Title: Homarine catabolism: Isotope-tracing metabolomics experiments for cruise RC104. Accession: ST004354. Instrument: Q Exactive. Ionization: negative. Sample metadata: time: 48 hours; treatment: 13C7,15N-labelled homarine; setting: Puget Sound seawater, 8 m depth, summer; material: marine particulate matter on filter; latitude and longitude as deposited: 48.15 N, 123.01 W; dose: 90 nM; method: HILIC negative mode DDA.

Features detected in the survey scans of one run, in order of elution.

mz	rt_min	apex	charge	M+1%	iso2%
67.0005	24.39	4.3e4	-	-	-
119.0602	24.39	4.2e4	-	-	-
230.0677	24.41	7.3e4	-	-	-
337.3892	24.41	5.4e4	-	-	-
130.0497	24.41	4.5e4	-	-	-
142.0133	24.42	5.6e4	-	-	-
200.9564	24.42	4.6e4	-	-	-
61.0023	24.42	4.6e4	-	-	-
74.0189	24.42	3.6e4	-	-	-
242.0678	24.42	3.1e4	-	-	-
160.9532	24.44	7.5e4	-	-	-
89.0343	24.44	5.5e4	-	-	-
117.0292	24.46	8.4e4	-	-	-
174.0298	24.46	6.7e4	-	-	-
165.0488	24.46	4.2e4	-	-	-
115.0024	24.46	3.9e4	-	-	-
131.0449	24.47	9.0e4	-	-	-
230.9235	24.47	8.8e4	-	-	-
176.0649	24.47	4.7e4	-	-	-
90.9900	24.47	3.9e4	-	-	-
192.0406	24.49	9.5e4	-	-	-
176.0568	24.49	9.3e4	-	-	-
99.0074	24.49	8.6e4	-	-	-
98.0427	24.49	7.8e4	-	-	-
144.0191	24.49	7.1e4	-	-	-
143.0351	24.49	5.5e4	-	-	-
81.0081	24.49	4.8e4	-	-	-
151.0250	24.50	1.0e5	-	-	-
223.0829	24.50	8.8e4	-	-	-
128.0088	24.50	8.6e4	-	-	-
163.0250	24.50	8.3e4	-	-	-
108.0077	24.50	7.8e4	-	-	-
96.0441	24.50	7.7e4	-	-	-
200.0569	24.50	7.7e4	-	-	-
337.8869	24.50	7.6e4	-	-	-
184.0354	24.50	6.6e4	-	-	-
151.0694	24.50	6.5e4	-	-	-
93.0193	24.50	6.3e4	-	-	-
107.0366	24.50	5.5e4	-	-	-
124.0266	24.50	5.0e4	-	-	-
146.0461	24.50	4.8e4	-	-	-
207.0879	24.52	9.6e4	-	-	-
288.8863	24.52	5.8e4	-	-	-
109.0223	24.52	5.8e4	-	-	-
165.0771	24.54	8.5e4	-	-	-
185.0459	24.54	6.7e4	-	-	-
251.9188	24.54	5.8e4	-	-	-
61.0046	24.54	5.1e4	-	-	-
61.0363	24.56	9.6e4	-	-	-
135.0664	24.56	8.0e4	-	-	-
133.0588	24.56	7.2e4	-	-	-
124.0027	24.56	6.9e4	-	-	-
101.9819	24.56	6.6e4	-	-	-
153.0487	24.56	4.5e4	-	-	-
238.9124	24.57	7.6e4	-	-	-
74.0189	24.57	7.3e4	-	-	-
233.0674	24.57	5.9e4	-	-	-
261.9174	24.57	5.1e4	-	-	-
174.0411	24.59	7.5e4	-	-	-
179.0452	24.61	7.5e4	-	-	-
390.8695	24.61	7.1e4	-	-	-
147.0188	24.61	5.9e4	-	-	-
590.8010	24.64	6.7e4	-	-	-
363.8860	24.64	6.3e4	-	-	-
470.8367	24.64	6.2e4	-	-	-
410.3674	24.64	5.6e4	-	-	-
106.0156	24.65	9.9e4	-	-	-
484.8376	24.65	8.8e4	-	-	-
80.0128	24.65	7.7e4	-	-	-
114.0547	24.65	4.8e4	-	-	-
115.0387	24.67	1.0e5	-	-	-
157.0244	24.67	6.7e4	-	-	-
138.0377	24.67	6.5e4	-	-	-
184.0064	24.67	6.4e4	-	-	-
114.0376	24.67	5.7e4	-	-	-
200.9565	24.67	5.1e4	-	-	-
159.0401	24.68	9.2e4	-	-	-
87.0267	24.68	9.0e4	-	-	-
99.0074	24.68	7.6e4	-	-	-
142.0398	24.68	7.5e4	-	-	-
188.0456	24.68	6.9e4	-	-	-
100.0220	24.68	6.4e4	-	-	-
162.9971	24.68	5.1e4	-	-	-
112.0220	24.70	9.4e4	-	-	-
125.0707	24.70	9.3e4	-	-	-
178.0248	24.70	8.8e4	-	-	-
108.0441	24.70	8.0e4	-	-	-
161.0345	24.70	7.3e4	-	-	-
208.0720	24.70	6.4e4	-	-	-
231.9420	24.70	6.3e4	-	-	-
146.0542	24.70	6.0e4	-	-	-
77.0131	24.72	8.6e4	-	-	-
183.0402	24.72	8.5e4	-	-	-
203.9859	24.72	6.4e4	-	-	-
354.8914	24.74	8.0e4	-	-	-
84.0207	24.74	8.0e4	-	-	-
207.0880	24.76	7.7e4	-	-	-
117.0445	24.76	6.8e4	-	-	-
126.0660	24.78	8.7e4	-	-	-
104.0339	24.78	7.4e4	-	-	-
61.0026	24.78	6.5e4	-	-	-
107.0366	24.78	6.5e4	-	-	-
91.0207	24.80	8.4e4	-	-	-
251.9190	24.80	6.9e4	-	-	-
162.9208	24.80	5.9e4	-	-	-
134.9719	24.82	6.1e4	-	-	-
112.9842	24.82	5.6e4	-	-	-
164.9770	24.83	8.4e4	-	-	-
90.9900	24.83	7.3e4	-	-	-
486.8537	24.84	9.9e4	-	-	-
118.0034	24.84	9.3e4	-	-	-
163.0678	24.84	8.8e4	-	-	-
590.8016	24.84	6.7e4	-	-	-
162.8494	24.86	9.9e4	-	-	-
458.8579	24.86	8.2e4	-	-	-
197.0671	24.86	7.3e4	-	-	-
162.9973	24.88	5.4e4	-	-	-
135.0664	24.90	6.6e4	-	-	-
142.0399	24.90	5.8e4	-	-	-
767.4122	24.91	8.6e4	-	-	-
